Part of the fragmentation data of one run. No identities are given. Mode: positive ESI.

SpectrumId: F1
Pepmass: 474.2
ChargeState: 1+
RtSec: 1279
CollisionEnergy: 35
mass_to_charge: [182.1,255.2,282.0,283.2,292.9,293.8,294.4,311.8,319.9,324.7,334.5,378.2,439.4,457.2]
ab: [14,10,7,21,17,55,7,100,14,33,16,9,7,11]

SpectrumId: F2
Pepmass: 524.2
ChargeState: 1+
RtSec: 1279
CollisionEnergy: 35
mass_to_charge: [164.9,166.0,182.0,183.0,270.1,344.4,345.4,361.8,363.1,427.0,442.5]
ab: [12,12,100,58,1,1,2,2,3,1,2]

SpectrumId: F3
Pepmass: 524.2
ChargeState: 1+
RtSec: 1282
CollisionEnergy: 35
mass_to_charge: [164.9,166.0,181.9,183.0,323.8,335.1,343.9,345.1,362.9,406.1,427.0,464.4,479.0,507.3]
ab: [15,7,100,77,1,2,4,3,4,2,1,1,4,2]

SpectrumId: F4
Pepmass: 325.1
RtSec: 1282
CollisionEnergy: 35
mass_to_charge: [212.0,268.1,269.1,289.0,307.0]
ab: [3,100,22,3,1]

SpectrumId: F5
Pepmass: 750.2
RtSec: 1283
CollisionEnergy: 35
mass_to_charge: [579.6]
ab: [100]

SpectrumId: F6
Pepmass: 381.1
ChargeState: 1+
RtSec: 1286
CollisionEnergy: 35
mass_to_charge: [131.8,201.0,210.2,219.0,233.1,249.0,257.0,308.2,322.0,335.2,337.0,345.3,362.2,363.1]
ab: [6,71,4,68,6,100,6,11,6,16,6,5,6,24]

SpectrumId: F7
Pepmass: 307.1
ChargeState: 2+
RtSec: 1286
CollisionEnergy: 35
mass_to_charge: [130.0,132.0,242.5,243.1,269.6,275.6,289.0,298.6,299.2,355.1,356.1,409.2,484.1,538.1]
ab: [80,6,29,7,33,44,7,78,8,100,7,9,57,18]

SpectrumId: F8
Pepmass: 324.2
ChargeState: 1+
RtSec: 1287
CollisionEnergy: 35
mass_to_charge: [212.1,268.1,278.9]
ab: [3,100,1]

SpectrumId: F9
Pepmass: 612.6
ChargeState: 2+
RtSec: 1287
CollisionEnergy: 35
mass_to_charge: [355.1,409.0,466.1,484.1,538.3,595.2]
ab: [87,5,7,100,3,26]

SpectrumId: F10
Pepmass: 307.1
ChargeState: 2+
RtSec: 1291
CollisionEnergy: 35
mass_to_charge: [129.9,132.1,242.7,269.6,275.6,298.6,299.2,355.1,356.1,381.0,409.1,484.1,485.2,538.3]
ab: [97,4,32,35,51,87,7,100,7,7,12,68,6,15]

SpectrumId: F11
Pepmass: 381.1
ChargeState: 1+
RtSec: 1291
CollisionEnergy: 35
mass_to_charge: [200.9,209.9,219.1,235.0,249.0,250.0,290.8,308.3,318.9,335.0,337.2,362.8,363.5,364.2]
ab: [65,8,72,11,100,10,10,22,11,21,10,47,14,12]

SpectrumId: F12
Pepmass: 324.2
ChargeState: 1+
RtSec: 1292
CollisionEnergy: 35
mass_to_charge: [132.0,212.1,268.1,279.0]
ab: [1,3,100,1]

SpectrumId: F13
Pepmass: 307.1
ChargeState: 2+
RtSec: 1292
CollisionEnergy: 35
mass_to_charge: [129.9,178.9,242.7,269.7,275.7,298.7,299.5,355.1,356.1,357.2,409.1,484.1,485.2,538.1]
ab: [98,7,34,45,58,96,9,100,13,7,10,58,15,15]

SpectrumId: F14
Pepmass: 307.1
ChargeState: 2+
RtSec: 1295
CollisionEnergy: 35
mass_to_charge: [129.9,242.7,260.9,269.6,275.6,289.5,298.7,355.1,356.1,381.0,409.2,484.1,485.2,538.3]
ab: [98,30,4,33,56,3,94,100,9,8,12,71,6,12]

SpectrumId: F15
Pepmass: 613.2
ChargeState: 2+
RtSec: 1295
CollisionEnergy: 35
mass_to_charge: [355.1,409.2,466.1,484.1,538.2,595.3]
ab: [72,4,4,100,2,20]

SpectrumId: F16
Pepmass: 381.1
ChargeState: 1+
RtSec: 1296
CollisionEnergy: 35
mass_to_charge: [131.9,173.3,201.0,219.0,233.4,235.1,249.0,261.2,308.0,335.2,336.9,358.0,363.1,364.0]
ab: [4,5,80,71,5,20,100,8,15,8,12,8,32,8]

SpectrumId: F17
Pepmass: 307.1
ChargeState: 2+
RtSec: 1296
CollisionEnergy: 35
mass_to_charge: [129.9,242.6,269.6,275.7,276.6,298.6,355.1,356.0,357.1,381.0,409.1,484.1,485.2,538.2]
ab: [100,30,36,55,5,93,90,14,5,8,12,54,12,14]

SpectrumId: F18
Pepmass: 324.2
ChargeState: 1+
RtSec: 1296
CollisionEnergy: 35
mass_to_charge: [131.9,212.1,268.1,279.0]
ab: [1,3,100,1]

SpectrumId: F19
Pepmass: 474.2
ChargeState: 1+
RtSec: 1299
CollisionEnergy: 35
mass_to_charge: [163.0,226.0,258.6,259.2,293.3,294.0,311.4,312.0,323.0,324.9,370.7,445.8,456.3,457.2]
ab: [15,23,19,12,39,73,51,100,14,55,9,10,60,13]

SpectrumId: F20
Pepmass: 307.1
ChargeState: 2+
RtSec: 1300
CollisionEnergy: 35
mass_to_charge: [129.9,242.7,269.7,275.6,298.6,355.1,356.1,357.1,381.0,409.1,484.2,485.1,486.1,538.1]
ab: [100,28,34,53,85,80,11,6,5,9,58,12,5,16]

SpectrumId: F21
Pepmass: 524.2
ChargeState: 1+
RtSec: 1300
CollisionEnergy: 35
mass_to_charge: [164.9,182.0,299.9,344.0,362.0]
ab: [15,100,1,3,2]

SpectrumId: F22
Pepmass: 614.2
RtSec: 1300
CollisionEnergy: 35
mass_to_charge: [355.1,356.1,410.1,466.2,467.2,484.1,485.1,539.2,596.1]
ab: [45,53,4,3,4,34,100,2,23]

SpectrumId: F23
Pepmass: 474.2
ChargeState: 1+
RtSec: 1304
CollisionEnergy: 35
mass_to_charge: [145.2,180.3,194.9,249.2,259.0,271.1,288.3,294.1,310.5,311.8,325.0,341.3,428.1,457.6]
ab: [9,9,5,18,9,15,9,100,6,99,16,14,9,9]

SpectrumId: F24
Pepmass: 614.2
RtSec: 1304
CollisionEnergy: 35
mass_to_charge: [355.1,356.1,409.1,410.1,466.9,484.1,485.1,539.3,595.6,596.2]
ab: [44,46,2,4,7,32,100,2,4,23]

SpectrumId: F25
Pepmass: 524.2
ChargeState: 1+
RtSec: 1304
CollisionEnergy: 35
mass_to_charge: [164.2,165.0,182.0,215.7,320.2,343.8,363.2,394.9,443.0]
ab: [1,13,100,1,1,5,1,2,3]

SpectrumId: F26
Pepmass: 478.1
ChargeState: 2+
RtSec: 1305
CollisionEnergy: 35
mass_to_charge: [165.1,182.2,207.0,307.0,316.2,317.2,323.1,358.1,388.6,403.1,456.7,458.8,460.0,613.2]
ab: [5,13,5,43,15,6,8,4,7,7,14,5,8,100]

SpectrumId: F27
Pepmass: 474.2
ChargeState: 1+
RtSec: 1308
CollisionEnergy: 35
mass_to_charge: [258.7,278.0,288.3,294.0,311.6,312.4,324.9,343.0,344.4,393.0,427.9,429.4,438.3,439.6]
ab: [6,6,6,51,100,10,29,9,7,6,5,15,8,6]

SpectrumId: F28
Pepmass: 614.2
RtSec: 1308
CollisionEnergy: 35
mass_to_charge: [355.1,356.1,409.2,410.2,466.2,467.0,484.2,485.2,539.1,595.5,596.2]
ab: [47,54,3,5,1,7,34,100,4,3,26]

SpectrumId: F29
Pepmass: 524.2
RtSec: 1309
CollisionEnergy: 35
mass_to_charge: [147.0,165.0,182.0,232.0,267.1,284.1,301.7,343.6,353.2,361.4,362.0,387.4,479.3]
ab: [2,13,100,1,2,2,1,3,2,3,3,3,3]

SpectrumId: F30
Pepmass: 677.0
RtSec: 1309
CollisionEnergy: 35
mass_to_charge: [334.1,424.6,458.1,530.2,587.0,614.4,615.4,654.1,659.4]
ab: [100,54,29,57,11,17,43,14,11]

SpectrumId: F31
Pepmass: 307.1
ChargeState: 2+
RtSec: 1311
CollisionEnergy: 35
mass_to_charge: [129.9,131.0,178.9,242.9,270.0,270.6,276.2,299.2,355.1,356.1,357.1,485.2,486.2,539.3]
ab: [95,21,26,22,28,16,49,100,42,43,32,41,22,14]

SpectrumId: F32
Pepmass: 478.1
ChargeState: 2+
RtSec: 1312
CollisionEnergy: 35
mass_to_charge: [144.9,215.0,284.9,299.2,307.1,323.2,324.9,337.1,380.2,455.6,460.4,484.1,510.1,613.1]
ab: [6,5,5,4,86,10,12,4,6,10,10,6,7,100]

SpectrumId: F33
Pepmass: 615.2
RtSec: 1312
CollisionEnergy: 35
mass_to_charge: [355.1,356.2,357.1,411.1,466.5,467.8,468.5,484.1,485.1,486.1,540.4,596.7,597.4]
ab: [12,10,64,3,1,2,4,8,9,100,5,2,24]

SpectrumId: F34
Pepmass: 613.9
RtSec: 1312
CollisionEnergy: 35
mass_to_charge: [355.1,356.2,409.1,466.1,484.1,485.1,538.1,595.2,596.1]
ab: [65,6,3,4,100,11,2,19,2]

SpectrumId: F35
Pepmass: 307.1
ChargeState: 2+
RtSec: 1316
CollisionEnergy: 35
mass_to_charge: [129.9,242.6,260.7,269.6,275.5,276.2,298.6,355.1,356.0,381.1,409.2,484.1,485.3,538.3]
ab: [96,31,4,35,54,5,94,100,10,5,12,62,7,17]

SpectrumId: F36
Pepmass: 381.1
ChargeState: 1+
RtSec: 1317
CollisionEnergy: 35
mass_to_charge: [132.0,200.9,219.0,235.0,249.0,250.1,251.1,261.1,274.8,291.2,307.9,317.1,335.2,363.0]
ab: [9,98,84,17,100,12,7,6,7,8,11,6,17,44]

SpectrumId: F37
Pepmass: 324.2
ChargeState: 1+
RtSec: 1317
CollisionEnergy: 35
mass_to_charge: [212.1,268.1,278.9]
ab: [3,100,2]

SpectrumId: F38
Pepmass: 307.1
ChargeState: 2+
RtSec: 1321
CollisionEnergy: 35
mass_to_charge: [130.0,242.5,243.1,269.6,270.2,275.6,298.6,355.1,356.2,381.1,409.2,484.1,485.2,538.2]
ab: [93,30,5,39,5,52,97,100,9,7,12,62,6,16]

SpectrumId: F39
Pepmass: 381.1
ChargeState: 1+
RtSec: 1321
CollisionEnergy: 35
mass_to_charge: [172.8,201.0,210.2,219.0,233.1,249.0,261.0,291.0,308.2,334.1,335.1,337.1,340.1,363.1]
ab: [8,100,12,83,9,95,8,21,23,10,13,9,9,49]

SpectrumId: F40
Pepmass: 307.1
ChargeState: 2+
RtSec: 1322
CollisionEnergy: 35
mass_to_charge: [129.9,130.9,242.6,269.6,275.6,298.6,355.1,356.1,357.2,381.1,409.1,484.1,485.2,538.3]
ab: [100,9,36,40,54,86,90,12,6,6,13,70,13,13]

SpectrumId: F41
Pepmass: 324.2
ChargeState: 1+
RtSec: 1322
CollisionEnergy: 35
mass_to_charge: [212.0,268.1,278.9]
ab: [3,100,1]

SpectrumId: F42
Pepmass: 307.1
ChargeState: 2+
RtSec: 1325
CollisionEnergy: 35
mass_to_charge: [129.9,242.6,269.5,270.1,275.6,298.6,299.2,355.1,356.0,381.1,409.2,484.1,485.2,538.2]
ab: [97,31,34,4,54,85,9,100,9,6,11,71,11,14]

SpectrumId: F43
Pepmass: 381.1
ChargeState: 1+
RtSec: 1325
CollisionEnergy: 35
mass_to_charge: [125.0,200.9,210.0,219.0,249.0,259.6,260.2,289.2,308.2,320.8,335.2,336.2,362.8,364.1]
ab: [6,90,13,66,100,5,9,6,16,13,35,10,39,8]

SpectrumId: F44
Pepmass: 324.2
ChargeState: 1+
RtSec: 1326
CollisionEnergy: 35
mass_to_charge: [212.0,268.1]
ab: [3,100]

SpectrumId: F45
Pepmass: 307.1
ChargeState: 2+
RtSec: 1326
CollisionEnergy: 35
mass_to_charge: [129.9,130.9,179.0,242.7,269.7,275.6,298.6,355.1,356.0,381.0,409.2,484.1,485.2,538.1]
ab: [100,5,5,33,39,53,97,95,11,7,14,61,11,15]

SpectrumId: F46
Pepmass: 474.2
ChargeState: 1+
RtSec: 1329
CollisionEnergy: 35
mass_to_charge: [144.9,163.0,259.2,289.0,294.0,311.6,312.3,324.9,362.3,367.7,389.8,430.3,455.7,457.5]
ab: [3,3,7,12,69,100,8,14,15,9,2,3,14,3]

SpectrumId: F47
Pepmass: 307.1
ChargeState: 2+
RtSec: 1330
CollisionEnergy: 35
mass_to_charge: [129.9,179.0,242.6,269.7,275.6,298.6,299.6,355.1,356.1,381.0,409.2,484.2,485.2,538.1]
ab: [99,13,31,40,56,100,9,92,16,9,13,63,9,15]

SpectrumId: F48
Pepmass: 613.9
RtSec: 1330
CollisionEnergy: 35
mass_to_charge: [355.1,356.1,409.3,466.2,484.1,485.1,538.2,595.2,596.2]
ab: [70,9,4,3,100,17,4,19,6]

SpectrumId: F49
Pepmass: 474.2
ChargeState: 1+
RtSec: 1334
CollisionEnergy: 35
mass_to_charge: [144.9,163.0,169.8,275.8,288.9,293.8,311.1,311.8,328.2,342.8,346.9,364.2,380.9,456.1]
ab: [16,28,17,11,20,45,17,100,10,12,18,14,13,28]

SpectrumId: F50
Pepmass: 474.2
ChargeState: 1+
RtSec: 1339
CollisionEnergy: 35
mass_to_charge: [145.2,288.4,289.1,294.0,311.8,324.6,325.3,342.7,354.2,382.0,427.7,429.5,455.6,465.5]
ab: [19,43,25,73,70,100,15,26,21,25,29,22,17,34]

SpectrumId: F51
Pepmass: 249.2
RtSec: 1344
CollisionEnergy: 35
mass_to_charge: [100.9,114.8,116.9,122.9,172.9,175.0,189.0,193.0,203.2,205.0,219.2,220.5,221.1,231.0]
ab: [8,27,18,3,100,8,5,5,3,4,3,3,5,20]

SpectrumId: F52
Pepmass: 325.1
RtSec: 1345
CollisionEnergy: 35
mass_to_charge: [212.0,268.1,269.2,288.9,307.0]
ab: [4,100,23,3,1]

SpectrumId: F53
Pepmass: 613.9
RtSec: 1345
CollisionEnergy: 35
mass_to_charge: [236.1,355.1,356.1,409.1,466.2,484.1,485.1,517.7,538.2,539.2,595.3,596.2]
ab: [1,77,11,3,7,100,21,1,2,2,19,8]

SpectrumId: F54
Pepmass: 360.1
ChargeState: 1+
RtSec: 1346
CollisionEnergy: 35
mass_to_charge: [110.8,183.0,199.0,227.0,248.2,257.5,270.8,284.9,290.1,317.1,325.9,341.1,343.1,343.9]
ab: [6,5,13,5,10,7,8,6,6,9,100,6,59,44]

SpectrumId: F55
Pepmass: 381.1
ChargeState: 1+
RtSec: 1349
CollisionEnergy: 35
mass_to_charge: [132.1,201.0,210.0,219.0,234.9,249.1,254.1,289.2,316.9,321.2,335.0,337.1,362.9,364.2]
ab: [7,98,100,66,13,59,54,12,7,8,27,18,52,8]

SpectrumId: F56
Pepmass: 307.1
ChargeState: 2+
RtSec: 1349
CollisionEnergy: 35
mass_to_charge: [129.9,242.6,269.6,275.6,288.9,298.5,299.2,355.1,356.0,381.0,409.2,484.1,485.2,538.1]
ab: [89,28,35,56,8,79,7,100,7,10,13,65,8,15]

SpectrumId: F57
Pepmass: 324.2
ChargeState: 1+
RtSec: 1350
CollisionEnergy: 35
mass_to_charge: [212.0,268.1]
ab: [4,100]

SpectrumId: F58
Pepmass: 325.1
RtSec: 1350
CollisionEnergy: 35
mass_to_charge: [212.0,268.1,269.1,288.8,306.9]
ab: [3,100,26,4,1]

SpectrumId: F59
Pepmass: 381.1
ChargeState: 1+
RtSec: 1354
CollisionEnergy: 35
mass_to_charge: [179.0,200.9,210.1,218.9,249.1,251.2,254.0,259.2,317.2,318.5,334.9,337.2,363.0,372.2]
ab: [13,100,72,70,99,15,70,8,25,13,16,13,56,9]

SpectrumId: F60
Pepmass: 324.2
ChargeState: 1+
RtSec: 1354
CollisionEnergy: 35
mass_to_charge: [212.1,268.1,278.9]
ab: [3,100,1]

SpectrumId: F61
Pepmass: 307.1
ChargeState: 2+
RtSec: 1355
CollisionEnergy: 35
mass_to_charge: [129.9,242.6,269.6,270.2,275.6,289.1,298.6,355.0,356.1,381.0,409.1,484.1,485.1,538.2]
ab: [91,34,32,4,45,8,85,100,11,6,12,61,6,15]

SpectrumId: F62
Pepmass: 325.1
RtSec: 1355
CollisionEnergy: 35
mass_to_charge: [212.1,268.2,269.2,288.8,307.0]
ab: [4,100,26,3,2]

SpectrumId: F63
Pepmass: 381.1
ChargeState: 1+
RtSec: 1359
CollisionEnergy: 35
mass_to_charge: [132.0,179.0,200.9,210.0,218.9,249.1,254.1,275.2,290.9,317.1,335.2,337.2,362.9,371.6]
ab: [10,15,93,93,100,67,53,8,15,24,26,25,70,13]

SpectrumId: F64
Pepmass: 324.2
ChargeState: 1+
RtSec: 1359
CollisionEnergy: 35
mass_to_charge: [212.1,268.1,305.9]
ab: [3,100,1]

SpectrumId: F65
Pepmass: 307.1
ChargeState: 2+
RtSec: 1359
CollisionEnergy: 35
mass_to_charge: [130.0,242.6,269.6,275.6,289.1,298.5,299.1,355.1,356.2,381.0,409.1,484.2,485.2,538.2]
ab: [94,33,38,53,6,93,10,100,12,5,13,64,9,14]

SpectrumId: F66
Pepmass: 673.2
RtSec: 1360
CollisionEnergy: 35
mass_to_charge: [311.3,391.0,400.1,413.1,419.8,450.9,539.3,629.0,657.3]
ab: [70,73,61,24,100,45,70,77,21]

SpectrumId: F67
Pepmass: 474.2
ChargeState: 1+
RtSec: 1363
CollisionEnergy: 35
mass_to_charge: [158.0,163.1,249.1,287.1,294.1,311.6,324.8,337.1,359.1,361.1,374.3,380.4,429.4,437.7]
ab: [6,7,6,10,100,79,31,5,7,10,7,7,30,5]

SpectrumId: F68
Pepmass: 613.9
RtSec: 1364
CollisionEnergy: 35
mass_to_charge: [355.2,356.2,409.2,451.0,466.1,484.1,485.2,595.2]
ab: [47,6,5,2,2,100,12,12]

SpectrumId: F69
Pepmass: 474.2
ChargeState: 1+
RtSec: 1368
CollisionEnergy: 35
mass_to_charge: [163.0,245.3,288.9,293.9,311.7,324.8,342.8,359.4,421.3,427.8,429.2,446.0,446.9,456.1]
ab: [11,14,25,74,80,13,17,9,11,9,100,10,11,13]

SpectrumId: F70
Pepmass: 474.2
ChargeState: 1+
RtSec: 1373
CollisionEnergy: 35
mass_to_charge: [241.0,271.1,281.7,288.8,294.0,311.7,325.1,342.9,351.6,409.3,413.1,429.2,455.7,456.3]
ab: [16,20,20,28,63,100,81,36,18,28,18,81,17,44]

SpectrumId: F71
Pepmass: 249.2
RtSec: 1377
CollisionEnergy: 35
mass_to_charge: [100.9,114.8,116.9,151.1,163.0,172.9,174.9,176.0,188.9,193.1,202.9,205.1,221.3,230.9]
ab: [7,37,12,2,3,100,7,2,2,3,6,5,2,22]

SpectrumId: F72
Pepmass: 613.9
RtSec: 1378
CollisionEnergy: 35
mass_to_charge: [268.0,355.2,356.2,409.2,437.3,466.1,484.1,485.2,569.1,595.2,596.2]
ab: [1,63,10,5,2,3,100,15,2,14,3]

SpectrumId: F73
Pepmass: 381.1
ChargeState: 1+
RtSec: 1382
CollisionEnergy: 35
mass_to_charge: [201.0,210.1,219.0,249.0,249.9,251.1,254.0,308.1,317.1,318.5,335.2,337.0,340.2,363.0]
ab: [43,100,74,68,11,8,34,7,8,11,17,25,12,53]

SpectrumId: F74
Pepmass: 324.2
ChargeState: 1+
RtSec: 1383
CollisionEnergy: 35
mass_to_charge: [132.0,212.0,268.1,278.9]
ab: [1,3,100,1]

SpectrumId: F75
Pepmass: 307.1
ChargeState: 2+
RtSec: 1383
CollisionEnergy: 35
mass_to_charge: [129.9,242.6,269.5,275.6,288.9,298.5,299.2,300.6,355.1,381.0,409.1,484.1,485.2,538.1]
ab: [99,37,35,45,10,88,10,7,100,7,13,68,9,15]

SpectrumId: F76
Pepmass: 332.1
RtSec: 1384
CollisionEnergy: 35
mass_to_charge: [107.9,135.9,151.9,170.1,314.1]
ab: [2,1,7,8,100]

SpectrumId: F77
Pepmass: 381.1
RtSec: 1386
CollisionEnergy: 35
mass_to_charge: [133.1,200.9,210.0,219.0,249.1,254.1,321.1,333.0,335.2,337.0,345.1,362.0,363.1,372.8]
ab: [11,98,60,100,86,14,13,10,27,57,17,13,75,14]

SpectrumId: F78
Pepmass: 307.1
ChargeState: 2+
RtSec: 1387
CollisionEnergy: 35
mass_to_charge: [129.9,242.6,261.0,269.6,275.6,298.6,299.2,300.6,355.1,356.0,409.1,484.1,485.1,538.2]
ab: [92,26,5,35,47,87,12,5,100,8,13,60,7,13]

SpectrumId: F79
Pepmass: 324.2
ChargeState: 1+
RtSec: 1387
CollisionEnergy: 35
mass_to_charge: [132.0,212.1,268.1,279.0]
ab: [1,3,100,1]

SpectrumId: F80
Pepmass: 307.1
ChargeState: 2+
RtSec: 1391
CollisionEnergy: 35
mass_to_charge: [129.9,242.6,269.5,275.6,289.0,298.5,299.2,355.1,356.1,381.0,409.2,484.1,485.2,538.2]
ab: [93,37,35,53,6,89,11,100,6,8,14,69,7,17]

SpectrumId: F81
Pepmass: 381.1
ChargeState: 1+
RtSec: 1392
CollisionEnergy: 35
mass_to_charge: [201.0,210.0,219.0,235.1,249.2,251.0,252.0,254.0,308.1,335.2,337.0,362.4,363.0,364.3]
ab: [76,24,56,15,98,61,14,17,13,12,15,28,100,12]

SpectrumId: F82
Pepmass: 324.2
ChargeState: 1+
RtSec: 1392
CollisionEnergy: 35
mass_to_charge: [212.0,268.1,279.0]
ab: [4,100,1]

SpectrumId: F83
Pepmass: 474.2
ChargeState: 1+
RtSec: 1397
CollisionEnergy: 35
mass_to_charge: [219.0,240.2,244.9,294.1,311.4,312.1,324.7,342.4,353.8,410.0,429.3,438.0,456.3,465.4]
ab: [16,27,27,100,29,58,60,32,16,23,18,33,16,57]

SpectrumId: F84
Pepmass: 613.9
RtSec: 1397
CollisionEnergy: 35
mass_to_charge: [288.0,355.0,356.1,409.1,466.2,484.1,485.1,538.3,595.1,596.2]
ab: [1,60,7,6,7,100,19,2,25,3]

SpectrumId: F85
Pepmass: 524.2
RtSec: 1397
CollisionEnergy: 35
mass_to_charge: [164.8,182.1,315.1,332.0,343.9,349.2,353.1,377.3,389.9,393.1,425.8,478.0,480.2,506.2]
ab: [9,100,1,2,5,2,2,2,1,3,6,5,5,4]

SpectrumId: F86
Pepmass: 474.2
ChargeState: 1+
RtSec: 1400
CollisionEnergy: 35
mass_to_charge: [258.3,276.0,294.2,311.8,325.1,338.4,374.1,391.7,408.1,409.9,427.9,430.0,456.1,465.4]
ab: [29,31,100,41,72,34,28,48,23,22,30,31,74,37]

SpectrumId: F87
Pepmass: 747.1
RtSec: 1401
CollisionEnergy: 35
mass_to_charge: [368.9,628.8,649.1,703.1]
ab: [26,58,100,41]

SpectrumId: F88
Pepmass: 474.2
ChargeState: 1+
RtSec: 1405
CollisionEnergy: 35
mass_to_charge: [287.7,293.6,294.3,311.9,326.6,342.7,355.9,384.5,396.0,408.4,428.0,429.5,439.2,456.2]
ab: [48,37,52,99,37,71,42,90,85,43,73,79,85,100]

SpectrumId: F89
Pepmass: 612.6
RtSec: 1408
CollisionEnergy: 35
mass_to_charge: [209.2,355.2,409.0,450.2,466.5,484.2,491.0,493.9,550.2,552.8,565.7,576.0,594.1,595.3]
ab: [3,75,5,3,3,100,5,3,5,3,4,3,4,26]

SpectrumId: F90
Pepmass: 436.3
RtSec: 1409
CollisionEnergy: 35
mass_to_charge: [149.0,279.2,313.7,335.6,361.4,371.3,372.1,373.3,390.9,391.8,418.1,419.1,426.9,427.8]
ab: [7,2,2,2,2,15,5,2,100,3,3,7,8,4]

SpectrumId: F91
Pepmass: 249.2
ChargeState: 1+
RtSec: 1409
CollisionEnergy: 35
mass_to_charge: [100.8,114.9,116.9,149.1,172.9,174.3,174.9,203.0,205.0,213.0,220.8,231.0,239.8,248.8]
ab: [6,41,15,3,100,3,11,3,3,2,3,29,2,2]

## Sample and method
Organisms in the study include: Daucus carota, Capsicum annuum, Malus pumila, Brassica oleracea var. italica
Instrument: LTQ-FT (Thermo Fisher Scientific)
This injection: isolate: KDRI2022_SE62_KP003; organism: Daucus carota; tissue: root
Dataset: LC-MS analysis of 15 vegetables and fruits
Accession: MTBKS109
